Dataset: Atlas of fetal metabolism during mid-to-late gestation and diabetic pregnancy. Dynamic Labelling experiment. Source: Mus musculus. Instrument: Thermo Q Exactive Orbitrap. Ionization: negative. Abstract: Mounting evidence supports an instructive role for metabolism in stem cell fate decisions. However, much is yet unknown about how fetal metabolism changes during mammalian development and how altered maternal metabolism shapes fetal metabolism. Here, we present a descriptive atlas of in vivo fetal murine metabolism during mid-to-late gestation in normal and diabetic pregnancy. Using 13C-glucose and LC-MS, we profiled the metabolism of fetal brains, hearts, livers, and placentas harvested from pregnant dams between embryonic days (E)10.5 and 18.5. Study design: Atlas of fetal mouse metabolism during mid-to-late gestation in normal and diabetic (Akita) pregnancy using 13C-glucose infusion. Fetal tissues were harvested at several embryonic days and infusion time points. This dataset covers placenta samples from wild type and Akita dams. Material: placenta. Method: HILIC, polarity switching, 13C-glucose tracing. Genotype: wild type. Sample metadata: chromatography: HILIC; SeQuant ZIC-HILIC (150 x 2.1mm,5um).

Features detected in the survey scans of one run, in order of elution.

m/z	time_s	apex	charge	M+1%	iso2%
294.9926	754	5.6e4	-	-	-
440.0070	754	5.3e4	-	-	-
483.9844	754	5.3e4	-	-	-
575.1125	754	4.6e4	-	-	-
523.9933	754	4.5e4	-	-	-
440.0200	754	4.5e4	-	-	-
446.0165	754	4.3e4	-	-	-
461.9887	754	4.0e4	-	-	-
128.5260	754	3.5e4	-	-	-
396.8639	754	2.8e4	-	-	-
492.8644	754	2.5e4	-	-	-
260.9172	754	2.1e4	-	-	-
440.8711	754	1.7e4	-	-	-
380.9044	754	1.6e4	-	-	-
86.0233	754	1.3e4	-	-	-
209.0291	754	9.8e3	-	-	-
335.9011	757	3.7e4	-	-	-
510.8742	757	1.9e4	-	-	-
215.0547	757	1.7e4	-	-	-
125.8989	757	1.3e4	-	-	-
609.1272	757	1.3e4	-	-	-
184.0603	757	1.2e4	-	-	-
136.0390	757	1.2e4	-	-	-
313.0033	757	1.1e4	-	-	-
141.0543	757	1.0e4	-	-	-
350.8594	761	4.6e4	1	23	-
274.8798	761	2.6e4	-	-	-
132.9221	761	2.0e4	-	-	-
178.9017	761	1.1e4	-	-	-
209.1009	764	1.7e5	-	-	-
192.0742	764	6.1e4	-	-	-
114.9327	764	6.0e4	-	-	-
273.8824	764	5.8e4	-	-	-
249.0936	764	5.2e4	-	-	-
105.9345	764	5.2e4	-	-	-
134.8933	764	4.8e4	-	-	-
170.0921	764	3.9e4	-	-	-
99.9244	764	3.2e4	-	-	-
315.0652	764	3.1e4	-	-	-
307.0780	764	2.0e4	-	-	-
398.2067	764	1.7e4	-	-	-
225.0753	764	1.6e4	-	-	-
376.1624	764	1.2e4	-	-	-
185.0894	764	9.7e3	-	-	-
210.9305	767	5.8e4	-	-	-
208.9335	770	1.4e5	-	-	-
310.9012	770	5.8e4	-	-	-
288.9082	770	3.6e4	-	-	-
287.9107	770	1.7e4	-	-	-
268.9007	770	1.3e4	-	-	-
172.9912	770	1.2e4	-	-	-
114.0183	770	1.0e4	-	-	-
364.8880	770	9.0e3	-	-	-
286.9112	774	8.5e4	-	-	-
398.8717	774	2.3e4	-	-	-
246.0564	774	1.1e4	-	-	-
167.9431	774	9.8e3	-	-	-
461.1585	774	9.7e3	-	-	-
278.9278	774	9.3e3	-	-	-
112.9359	777	5.9e4	-	-	-
166.0604	777	1.9e4	-	-	-
360.8676	777	1.5e4	-	-	-
256.8949	777	1.5e4	-	-	-
377.1409	777	1.5e4	-	-	-
311.9008	777	1.2e4	-	-	-
218.9098	777	1.2e4	-	-	-
305.2149	777	1.1e4	-	-	-
329.8951	777	1.1e4	-	-	-
122.0315	777	9.7e3	-	-	-
145.0128	777	9.2e3	-	-	-
316.8910	777	8.9e3	-	-	-
233.9232	781	7.9e4	-	-	-
265.1473	781	4.1e4	-	-	-
236.9206	781	2.0e4	-	-	-
383.9824	781	1.0e4	-	-	-
214.9383	781	9.8e3	-	-	-
171.9990	781	8.8e3	-	-	-
386.1810	781	8.8e3	-	-	-
279.9059	784	2.8e4	-	-	-
311.1679	784	1.8e4	-	-	-
321.8943	784	1.6e4	-	-	-
236.9096	784	1.2e4	-	-	-
146.9861	784	1.1e4	-	-	-
120.0441	784	9.0e3	-	-	-
297.2425	784	8.6e3	-	-	-
215.0461	788	5.2e4	-	-	-
281.9018	788	1.8e4	-	-	-
260.8917	788	8.9e3	-	-	-
280.9022	791	1.0e5	-	-	-
276.9310	791	7.8e4	-	-	-
358.8793	791	6.3e4	1	23	-
216.9209	791	1.5e4	-	-	-
467.1395	791	1.3e4	-	-	-
347.9865	791	1.3e4	-	-	-
175.0235	791	1.1e4	-	-	-
392.0306	791	1.0e4	-	-	-
200.9500	791	9.1e3	-	-	-
163.1115	791	8.8e3	-	-	-
194.0811	791	8.7e3	-	-	-
320.8946	795	8.1e4	-	-	-
277.1836	795	2.5e4	-	-	-
312.9025	795	1.7e4	-	-	-
221.9349	795	1.1e4	-	-	-
168.0570	795	1.1e4	-	-	-
297.1522	795	1.1e4	-	-	-
438.8453	795	9.4e3	-	-	-
173.9562	798	2.1e5	1	14	-
258.9203	798	1.8e5	-	-	-
254.9808	798	3.3e4	-	-	-
259.9199	798	3.3e4	-	-	-
219.9388	798	2.2e4	-	-	-
291.1992	798	1.8e4	-	-	-
470.0072	798	1.2e4	-	-	-
293.8902	802	2.6e4	-	-	-
176.9280	802	2.3e4	-	-	-
275.9345	802	2.1e4	-	-	-
355.0967	802	1.6e4	-	-	-
240.8887	802	1.6e4	-	-	-
172.9643	802	1.3e4	-	-	-
172.9506	802	1.2e4	-	-	-
436.8558	802	1.2e4	-	-	-
416.8323	802	1.1e4	-	-	-
282.8991	802	1.1e4	-	-	-
139.0057	805	1.7e5	-	-	-
292.8907	805	1.3e5	-	-	-
220.9352	805	7.8e4	-	-	-
379.0491	805	1.6e4	-	-	-
94.9822	805	1.6e4	-	-	-
325.1834	805	1.2e4	-	-	-
408.8888	805	1.1e4	-	-	-
185.0444	805	1.1e4	-	-	-
180.0654	805	1.0e4	-	-	-
284.0234	805	9.8e3	-	-	-
174.9534	809	1.4e5	-	-	-
137.9391	809	2.5e4	-	-	-
319.8982	809	2.1e4	-	-	-
254.9064	809	1.9e4	-	-	-
250.9055	809	8.8e3	-	-	-
229.0708	809	8.6e3	-	-	-
296.8750	812	2.5e4	-	-	-
294.8875	812	1.7e4	-	-	-
299.9124	812	1.7e4	-	-	-
396.8347	812	1.1e4	-	-	-
491.9893	812	1.1e4	-	-	-
184.9367	812	1.1e4	-	-	-
300.9024	812	1.1e4	-	-	-
518.8178	812	1.1e4	-	-	-
210.9128	812	1.0e4	-	-	-
430.8721	812	9.5e3	-	-	-
380.8612	816	4.2e4	1	25	-
313.9301	816	2.4e4	-	-	-
408.8998	816	2.1e4	-	-	-
484.8782	816	2.0e4	-	-	-
357.8830	816	1.7e4	-	-	-
250.0358	816	1.5e4	-	-	-
160.9681	816	9.6e3	-	-	-
194.9387	819	9.7e4	-	-	-
156.9428	819	8.9e4	-	-	-
420.8538	819	3.1e4	-	-	-
297.9164	819	2.3e4	-	-	-
458.8376	819	1.7e4	-	-	-
496.8362	819	1.3e4	-	-	-
270.8926	819	1.2e4	-	-	-
432.8972	819	1.1e4	-	-	-
140.9849	819	1.1e4	-	-	-
379.8648	819	8.7e3	-	-	-
155.9456	823	1.5e5	-	-	-
206.0457	823	1.1e5	-	-	-
298.9127	823	9.6e4	-	-	-
234.9318	823	3.1e4	-	-	-
315.8843	823	2.8e4	-	-	-
330.8589	823	2.1e4	-	-	-
172.9278	823	2.0e4	-	-	-
430.8174	823	1.6e4	-	-	-
172.9489	823	1.5e4	-	-	-
452.7997	823	1.3e4	-	-	-
277.9306	823	1.2e4	-	-	-
132.0553	823	1.2e4	-	-	-
454.8364	823	1.1e4	-	-	-
133.9904	823	1.0e4	-	-	-
116.0784	823	8.9e3	-	-	-
314.8851	826	1.7e5	-	-	-
156.9537	826	6.0e4	-	-	-
232.9358	826	5.5e4	-	-	-
329.9235	826	4.1e4	-	-	-
136.9900	826	1.9e4	-	-	-
394.8586	826	1.3e4	-	-	-
507.9615	826	8.7e3	-	-	-
392.8621	830	7.6e4	-	-	-
234.9206	830	5.0e4	-	-	-
330.9206	830	2.8e4	-	-	-
412.8616	830	1.6e4	-	-	-
374.8522	830	1.4e4	-	-	-
498.8303	830	1.2e4	-	-	-
238.8998	830	1.2e4	-	-	-
408.8359	830	1.0e4	-	-	-
438.8234	830	9.0e3	-	-	-
238.8908	833	3.3e4	-	-	-
195.9382	833	1.2e4	-	-	-
278.9279	833	9.5e3	-	-	-
